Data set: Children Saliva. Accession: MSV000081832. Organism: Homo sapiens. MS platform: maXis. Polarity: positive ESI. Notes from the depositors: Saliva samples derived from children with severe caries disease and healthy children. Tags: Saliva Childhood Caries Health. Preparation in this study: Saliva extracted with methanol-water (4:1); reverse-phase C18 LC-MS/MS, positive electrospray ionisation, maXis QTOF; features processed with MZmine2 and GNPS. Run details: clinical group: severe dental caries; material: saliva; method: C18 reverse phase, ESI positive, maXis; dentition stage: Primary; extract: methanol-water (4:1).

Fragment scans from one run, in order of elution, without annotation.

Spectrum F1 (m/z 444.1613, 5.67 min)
Mass,INTENSITY
113.965,58
211.933,36
241.126,56
259.138,42
362.114,24
380.120,100
381.114,26
398.127,53
403.136,91
404.137,28

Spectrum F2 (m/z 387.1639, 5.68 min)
Mass,INTENSITY
172.944,40
196.869,16
216.142,20
305.114,32
323.112,25
323.131,16
341.129,100
346.142,16
359.139,19
364.147,22

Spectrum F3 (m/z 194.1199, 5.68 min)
Mass,INTENSITY
163.040,25
169.951,18
172.979,34
194.121,100

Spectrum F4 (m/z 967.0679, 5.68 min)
Mass,INTENSITY
85.066,8
276.888,8
361.747,7
471.196,11
496.179,7
677.966,11
678.010,7
789.983,8
922.002,100
923.013,21

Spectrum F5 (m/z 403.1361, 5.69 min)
Mass,INTENSITY
113.962,100
193.920,81
211.931,74
229.940,62
259.135,44
339.086,27
357.100,46
362.108,68
380.116,81
398.133,88

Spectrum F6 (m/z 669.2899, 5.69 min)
Mass,INTENSITY
113.962,26
193.919,42
211.933,100
213.932,22
241.125,21
291.889,22
362.098,31
380.115,70
403.134,55
622.019,34

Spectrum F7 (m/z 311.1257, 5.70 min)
Mass,INTENSITY
99.034,18
100.049,15
117.080,19
149.105,17
207.139,24
259.206,16
293.216,24
295.211,14
309.178,26
311.123,100

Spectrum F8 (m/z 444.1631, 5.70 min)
Mass,INTENSITY
113.962,77
211.936,48
229.937,22
259.134,25
362.107,31
380.120,100
380.156,23
382.117,28
398.124,59
403.135,84

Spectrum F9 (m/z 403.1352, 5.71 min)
Mass,INTENSITY
113.962,57
193.923,35
211.931,100
229.940,51
259.138,53
300.168,19
362.101,33
375.115,30
380.119,47
398.128,33

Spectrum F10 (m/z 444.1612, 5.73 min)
Mass,INTENSITY
113.963,71
193.920,57
211.933,62
241.124,52
277.143,27
378.126,26
380.116,100
398.131,46
403.134,53
404.133,44

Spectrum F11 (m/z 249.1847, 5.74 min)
Mass,INTENSITY
91.048,9
115.954,10
118.075,17
133.103,18
161.097,100
162.096,17
177.128,13
217.946,11
231.139,10
249.182,78

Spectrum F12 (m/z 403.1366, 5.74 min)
Mass,INTENSITY
193.922,55
211.928,61
241.121,50
259.135,100
300.163,56
362.103,92
375.122,54
380.110,58
398.132,45
401.371,48

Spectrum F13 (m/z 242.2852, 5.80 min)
Mass,INTENSITY
119.086,19
139.986,23
169.099,16
204.917,17
207.083,17
242.286,100

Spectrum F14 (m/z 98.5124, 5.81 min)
Mass,INTENSITY
87.005,30
92.002,28
98.514,100

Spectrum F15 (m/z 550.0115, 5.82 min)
Mass,INTENSITY
200.962,22
294.214,23
364.035,24
432.926,21
437.986,27
470.984,33
518.497,28
526.991,100
527.498,31
538.496,29

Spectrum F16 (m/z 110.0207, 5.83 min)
Mass,INTENSITY
77.996,19
83.001,29
87.004,100
88.006,17
90.007,23
92.901,17
98.921,9
99.010,20
110.018,82

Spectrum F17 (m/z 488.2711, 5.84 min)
Mass,INTENSITY
177.086,18
207.099,100
243.175,15
253.138,36
255.151,17
283.149,92
284.157,17
315.176,18
359.207,21
377.220,22

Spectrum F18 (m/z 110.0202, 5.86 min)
Mass,INTENSITY
87.040,14
90.096,9
97.013,5
99.012,100
99.123,4
99.946,16
110.020,80

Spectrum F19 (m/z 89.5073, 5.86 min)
Mass,INTENSITY
87.005,100
87.114,9

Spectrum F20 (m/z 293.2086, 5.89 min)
Mass,INTENSITY
175.034,7
178.020,9
191.018,10
206.037,7
244.125,8
253.217,7
269.877,8
270.948,9
277.212,12
293.204,100

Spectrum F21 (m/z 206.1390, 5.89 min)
Mass,INTENSITY
146.962,16
188.129,37
206.136,100

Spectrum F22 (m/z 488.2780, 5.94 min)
Mass,INTENSITY
177.089,100
207.097,84
208.100,17
239.124,19
253.140,67
269.137,16
283.149,80
285.166,53
315.182,33
359.205,49

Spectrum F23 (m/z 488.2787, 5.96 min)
Mass,INTENSITY
163.074,26
177.088,51
207.098,55
208.098,25
269.131,17
283.150,100
284.150,18
285.176,20
315.177,30
359.198,23

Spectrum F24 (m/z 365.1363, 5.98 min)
Mass,INTENSITY
156.977,6
214.987,7
298.172,8
301.005,7
312.273,6
326.025,6
330.273,6
343.203,9
344.397,9
365.136,100

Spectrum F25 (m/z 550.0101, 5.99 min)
Mass,INTENSITY
115.957,54
189.088,26
225.169,25
250.907,31
411.880,29
413.235,28
526.002,43
526.984,100
539.004,44
539.503,27

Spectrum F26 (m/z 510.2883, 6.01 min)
Mass,INTENSITY
177.087,83
178.095,16
207.098,68
208.097,8
237.109,8
253.138,15
283.150,100
329.194,8
359.205,31
360.206,9

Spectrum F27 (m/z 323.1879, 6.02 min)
Mass,INTENSITY
119.088,34
125.096,28
136.973,31
136.989,34
154.999,100
251.088,39
257.867,29
265.227,52
306.229,25
321.245,55

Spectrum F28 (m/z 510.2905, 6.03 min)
Mass,INTENSITY
177.087,96
178.095,9
207.098,100
237.113,11
253.141,23
283.153,61
284.147,9
313.163,10
329.194,16
359.201,50

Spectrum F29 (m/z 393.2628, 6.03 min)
Mass,INTENSITY
80.950,13
124.999,10
167.949,11
179.144,10
207.099,12
213.186,12
283.154,30
328.161,14
370.208,11
393.267,100

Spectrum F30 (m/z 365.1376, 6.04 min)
Mass,INTENSITY
181.127,12
192.147,11
230.912,9
305.094,10
307.259,12
319.127,18
325.102,11
363.084,10
363.321,9
365.138,100

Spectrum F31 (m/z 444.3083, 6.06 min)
Mass,INTENSITY
98.983,13
184.071,11
199.075,15
299.166,45
299.203,11
351.974,12
373.173,10
381.212,11
399.251,100
400.263,12

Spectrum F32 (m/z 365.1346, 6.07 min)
Mass,INTENSITY
95.084,30
184.943,20
251.135,21
290.207,14
303.289,16
341.166,14
343.150,20
353.226,18
363.267,20
365.137,100

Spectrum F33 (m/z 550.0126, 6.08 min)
Mass,INTENSITY
115.958,45
133.970,52
250.121,31
469.987,40
494.761,41
506.043,38
526.996,100
527.488,73
528.007,48
538.514,65

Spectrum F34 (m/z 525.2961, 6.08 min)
Mass,INTENSITY
177.087,96
207.097,84
283.158,100
284.159,20
359.207,68
360.200,33
366.180,19
378.207,25
393.285,21
445.215,22

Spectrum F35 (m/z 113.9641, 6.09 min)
Mass,INTENSITY
99.003,12
100.942,7
113.964,100

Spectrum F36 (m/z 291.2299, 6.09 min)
Mass,INTENSITY
133.976,11
155.112,8
161.043,12
224.121,10
228.954,8
249.210,8
249.843,7
249.929,8
250.893,5
291.229,100

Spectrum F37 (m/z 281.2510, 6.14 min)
Mass,INTENSITY
149.022,100
150.025,22
150.057,12
167.033,13
185.149,15
206.092,13
215.928,13
225.916,12
263.230,49
265.247,13

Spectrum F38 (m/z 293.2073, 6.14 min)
Mass,INTENSITY
107.036,27
115.967,31
139.995,34
149.137,34
195.142,31
212.035,22
228.845,18
268.950,19
277.207,18
293.208,100

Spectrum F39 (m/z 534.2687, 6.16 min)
Mass,INTENSITY
97.067,4
187.030,4
256.930,5
350.138,3
366.076,23
367.092,5
368.076,8
506.797,4
520.640,4
534.268,100

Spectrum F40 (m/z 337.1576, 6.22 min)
Mass,INTENSITY
253.091,20
255.103,45
269.086,16
273.116,26
283.149,22
291.123,60
296.130,27
309.136,18
314.143,100
316.143,20

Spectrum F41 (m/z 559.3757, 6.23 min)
Mass,INTENSITY
217.160,14
232.093,11
235.168,9
260.167,10
318.190,9
322.190,11
391.190,10
400.277,20
525.274,10
559.378,100

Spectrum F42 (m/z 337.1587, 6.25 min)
Mass,INTENSITY
95.082,32
225.053,34
230.128,36
255.103,60
273.117,100
275.833,32
291.123,56
292.129,36
314.142,64
316.140,57

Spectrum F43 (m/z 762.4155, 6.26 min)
Mass,INTENSITY
184.076,17
249.032,19
334.203,17
395.272,16
446.278,17
488.331,18
559.371,100
560.384,43
560.491,18
704.231,17

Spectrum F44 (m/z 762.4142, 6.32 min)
Mass,INTENSITY
208.097,7
307.188,7
319.161,7
451.237,8
559.375,100
560.367,20
561.372,7
561.416,10
613.594,7
759.419,10

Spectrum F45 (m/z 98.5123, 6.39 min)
Mass,INTENSITY
87.002,100
96.008,79

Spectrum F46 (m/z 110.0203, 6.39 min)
Mass,INTENSITY
78.001,87
87.005,84
99.011,76
99.945,100
100.120,19
110.017,15

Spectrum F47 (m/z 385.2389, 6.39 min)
Mass,INTENSITY
114.010,19
145.026,15
155.015,15
211.101,13
285.181,13
312.172,12
343.176,13
356.202,12
383.214,12
385.242,100

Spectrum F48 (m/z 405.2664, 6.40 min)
Mass,INTENSITY
95.047,25
97.063,70
129.036,17
147.050,29
165.060,17
183.055,21
264.267,20
387.255,100
387.291,27
388.255,16

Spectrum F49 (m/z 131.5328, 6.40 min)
Mass,INTENSITY
78.999,65
86.097,31
90.903,53
100.953,35
111.022,100
117.958,35
119.016,41
120.046,58
120.966,76
121.967,43

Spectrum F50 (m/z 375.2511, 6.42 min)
Mass,INTENSITY
123.081,8
136.086,10
231.176,8
248.094,13
254.910,7
284.268,8
299.246,9
350.065,7
355.291,19
375.252,100

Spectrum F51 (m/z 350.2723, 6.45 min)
Mass,INTENSITY
93.003,17
119.010,19
122.999,16
147.009,30
165.022,100
170.205,20
183.030,32
305.211,82
306.226,16
348.253,16

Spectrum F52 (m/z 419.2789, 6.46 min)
Mass,INTENSITY
118.061,13
157.122,12
174.970,9
213.986,10
222.068,12
283.153,9
341.263,10
359.210,14
375.274,12
419.274,100

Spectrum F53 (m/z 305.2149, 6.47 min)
Mass,INTENSITY
113.132,51
119.005,41
190.168,52
196.960,47
214.024,50
227.881,38
241.221,91
263.026,36
303.301,44
305.218,100

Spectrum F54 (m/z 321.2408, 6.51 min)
Mass,INTENSITY
109.080,8
125.062,7
214.864,5
221.010,5
221.149,4
279.858,4
282.219,4
285.169,4
286.249,5
321.238,100

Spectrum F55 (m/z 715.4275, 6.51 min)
Mass,INTENSITY
319.267,15
354.256,12
369.205,100
371.201,11
381.269,15
382.000,15
419.271,11
428.874,13
655.159,11
665.553,16

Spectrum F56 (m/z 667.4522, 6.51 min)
Mass,INTENSITY
82.946,15
211.203,15
235.167,16
355.220,16
367.263,30
369.204,100
442.282,16
496.383,16
512.964,17
627.403,20

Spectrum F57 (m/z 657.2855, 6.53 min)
Mass,INTENSITY
212.013,3
268.042,10
269.044,3
286.052,41
287.054,6
454.240,100
455.243,29
456.241,9

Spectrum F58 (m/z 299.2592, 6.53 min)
Mass,INTENSITY
97.105,10
113.100,9
123.119,9
173.130,10
217.855,10
227.887,10
229.174,9
253.250,12
282.264,11
299.261,100

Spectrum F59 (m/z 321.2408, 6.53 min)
Mass,INTENSITY
89.062,7
150.031,5
188.008,5
251.155,5
273.849,5
274.846,5
281.208,5
296.959,6
319.221,16
321.238,100

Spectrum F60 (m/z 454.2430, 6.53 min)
Mass,INTENSITY
184.046,12
212.017,9
268.042,44
269.047,11
286.054,100
287.061,15
288.052,8
351.144,12
369.159,18
454.241,100

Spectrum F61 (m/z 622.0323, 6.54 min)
Mass,INTENSITY
140.075,4
269.941,8
292.937,5
321.245,17
360.892,4
455.982,6
477.992,7
540.010,5
558.018,8
622.032,100

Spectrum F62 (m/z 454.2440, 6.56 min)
Mass,INTENSITY
156.088,11
235.137,12
244.862,15
247.205,14
286.053,40
287.866,11
369.164,27
389.820,13
392.181,18
454.240,100

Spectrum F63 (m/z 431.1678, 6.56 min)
Mass,INTENSITY
269.156,53
287.169,47
305.180,47
328.192,49
385.132,67
390.145,62
403.145,54
408.149,100
409.471,36
426.167,49

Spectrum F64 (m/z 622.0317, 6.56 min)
Mass,INTENSITY
289.015,4
289.939,5
321.242,12
393.965,7
415.969,4
540.010,6
556.230,5
558.016,5
559.375,7
622.027,100

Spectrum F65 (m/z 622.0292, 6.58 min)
Mass,INTENSITY
227.924,5
321.237,56
322.246,15
323.214,5
373.961,7
394.191,4
540.003,5
559.366,5
560.373,8
622.033,100

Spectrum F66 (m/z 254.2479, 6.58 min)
Mass,INTENSITY
97.108,21
131.106,23
141.168,20
163.141,21
170.195,17
215.198,28
225.863,24
237.217,20
238.178,25
254.246,100

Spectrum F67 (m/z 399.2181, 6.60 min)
Mass,INTENSITY
144.053,3
159.007,9
184.074,4
203.994,3
263.200,3
313.181,10
314.188,3
337.155,5
374.194,3
399.217,100

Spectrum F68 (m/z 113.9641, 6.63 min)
Mass,INTENSITY
113.071,12
113.964,100
114.091,69

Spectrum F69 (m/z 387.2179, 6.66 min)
Mass,INTENSITY
157.087,18
179.058,19
219.832,18
227.143,18
325.202,18
329.879,16
344.218,15
384.958,15
385.287,33
387.215,100

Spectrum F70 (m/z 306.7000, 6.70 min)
Mass,INTENSITY
137.032,36
171.015,34
186.968,56
204.983,100
218.977,61
224.124,35
234.987,91
252.997,37
259.137,60
261.110,46

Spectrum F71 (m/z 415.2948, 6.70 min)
Mass,INTENSITY
85.097,31
91.037,100
204.979,38
239.110,30
255.145,37
259.132,32
259.230,30
313.146,62
331.150,56
413.260,31

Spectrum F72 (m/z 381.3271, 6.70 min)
Mass,INTENSITY
124.037,13
141.162,8
198.120,8
301.170,8
305.215,11
343.169,8
344.229,10
365.301,11
379.289,8
381.326,100

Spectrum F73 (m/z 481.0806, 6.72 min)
Mass,INTENSITY
135.063,39
153.071,47
197.078,50
215.087,29
342.995,40
344.977,34
387.004,100
405.012,73
406.012,39
421.049,55

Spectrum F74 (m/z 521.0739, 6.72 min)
Mass,INTENSITY
337.216,10
388.010,9
405.030,10
420.817,9
435.177,10
482.110,9
483.091,13
518.354,15
519.333,9
521.073,100

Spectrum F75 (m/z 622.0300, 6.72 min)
Mass,INTENSITY
228.911,7
247.945,12
305.241,8
310.055,6
331.960,9
364.299,7
413.976,8
540.027,7
619.312,9
622.030,100

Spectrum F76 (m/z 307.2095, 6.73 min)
Mass,INTENSITY
181.095,22
199.169,17
223.203,26
231.217,18
239.116,24
251.100,20
253.012,18
268.997,15
305.249,48
307.211,100

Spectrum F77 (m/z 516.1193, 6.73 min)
Mass,INTENSITY
157.086,35
178.012,43
197.074,38
361.245,39
386.994,41
407.006,52
443.231,42
481.073,100
482.088,69
483.095,36

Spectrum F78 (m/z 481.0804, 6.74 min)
Mass,INTENSITY
154.077,37
181.084,42
190.967,45
345.969,39
388.008,38
405.018,99
421.036,100
446.036,38
479.236,87
479.303,54

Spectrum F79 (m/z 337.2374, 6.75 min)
Mass,INTENSITY
98.990,16
111.118,9
135.012,65
149.135,13
153.022,100
226.947,12
254.257,13
274.220,9
321.210,42
335.290,18

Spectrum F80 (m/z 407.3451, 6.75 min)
Mass,INTENSITY
85.099,22
184.075,63
226.983,18
235.095,26
244.126,19
264.269,100
309.209,21
361.240,18
398.340,32
405.237,21

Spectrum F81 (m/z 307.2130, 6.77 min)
Mass,INTENSITY
82.023,16
121.015,49
137.009,32
153.024,15
171.015,49
224.117,21
225.113,21
239.114,20
305.253,19
307.211,100

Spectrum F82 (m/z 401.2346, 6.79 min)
Mass,INTENSITY
190.959,2
236.017,3
264.273,6
272.204,2
290.222,3
327.004,3
383.268,2
383.325,3
384.316,3
401.234,100

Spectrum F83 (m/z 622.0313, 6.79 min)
Mass,INTENSITY
245.934,6
321.235,9
322.198,6
337.231,7
343.192,8
476.004,6
533.233,6
540.004,15
558.001,9
622.024,100

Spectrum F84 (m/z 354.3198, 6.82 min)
Mass,INTENSITY
127.090,18
147.090,18
170.140,17
237.142,17
295.252,25
311.933,19
313.291,28
331.297,36
332.307,34
354.320,100

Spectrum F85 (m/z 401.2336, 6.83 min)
Mass,INTENSITY
175.132,9
179.143,9
185.080,11
273.104,8
280.257,9
329.192,8
379.231,8
383.308,10
399.216,100
401.229,77

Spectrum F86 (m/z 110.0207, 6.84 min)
Mass,INTENSITY
90.009,84
96.969,17
98.976,55
99.949,37
110.020,100

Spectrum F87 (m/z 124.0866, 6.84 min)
Mass,INTENSITY
113.968,15
124.088,100

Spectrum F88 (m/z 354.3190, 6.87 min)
Mass,INTENSITY
75.021,27
112.079,27
123.046,24
145.066,23
147.085,22
151.078,28
313.307,25
331.273,33
331.306,65
354.317,100

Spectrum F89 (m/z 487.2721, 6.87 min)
Mass,INTENSITY
171.102,19
179.105,100
182.025,20
202.952,23
316.256,32
366.256,15
470.443,16
485.114,65
485.278,15
487.274,78

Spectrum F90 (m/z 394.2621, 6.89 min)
Mass,INTENSITY
121.103,63
136.073,63
184.076,91
205.039,64
265.270,80
289.182,85
307.201,67
311.126,63
371.131,82
377.237,100

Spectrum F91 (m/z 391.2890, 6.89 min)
Mass,INTENSITY
83.086,51
105.000,50
120.997,47
175.958,43
180.933,100
182.929,40
200.945,49
207.097,51
283.154,39
391.291,68

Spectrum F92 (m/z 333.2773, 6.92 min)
Mass,INTENSITY
109.065,13
148.049,10
149.028,15
167.037,10
169.195,14
211.108,10
295.260,9
306.044,10
306.198,9
333.276,100

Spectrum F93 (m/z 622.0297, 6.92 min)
Mass,INTENSITY
254.926,6
269.943,7
289.939,7
292.921,6
337.235,16
393.966,10
451.276,6
619.434,6
620.445,6
622.029,100

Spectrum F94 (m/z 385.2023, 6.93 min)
Mass,INTENSITY
165.005,7
285.177,18
324.320,5
326.194,9
326.221,7
331.141,5
342.174,10
355.342,5
360.203,6
385.204,100

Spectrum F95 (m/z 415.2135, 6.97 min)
Mass,INTENSITY
111.082,6
116.038,3
153.163,4
184.074,11
222.245,4
280.324,3
369.379,3
399.268,3
407.350,3
415.211,100

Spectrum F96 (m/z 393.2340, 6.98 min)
Mass,INTENSITY
102.983,91
135.011,100
136.011,50
149.023,34
207.035,72
225.045,68
226.049,41
267.134,23
345.967,29
361.215,24

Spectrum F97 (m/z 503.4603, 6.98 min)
Mass,INTENSITY
123.114,13
181.913,6
191.182,9
222.176,6
249.142,8
428.354,7
430.366,25
431.385,7
467.333,7
503.455,100

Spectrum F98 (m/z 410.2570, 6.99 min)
Mass,INTENSITY
120.994,18
167.068,17
184.073,100
225.051,17
231.212,16
264.263,17
270.036,16
367.288,17
372.256,17
373.240,15

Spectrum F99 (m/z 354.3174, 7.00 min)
Mass,INTENSITY
101.045,14
137.130,23
148.096,20
165.130,22
313.303,15
331.302,75
332.312,40
335.292,32
352.325,62
354.320,100

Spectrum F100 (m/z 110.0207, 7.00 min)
Mass,INTENSITY
89.013,20
89.505,31
98.513,100
98.610,10
98.773,6
99.508,4
107.551,10
110.019,65
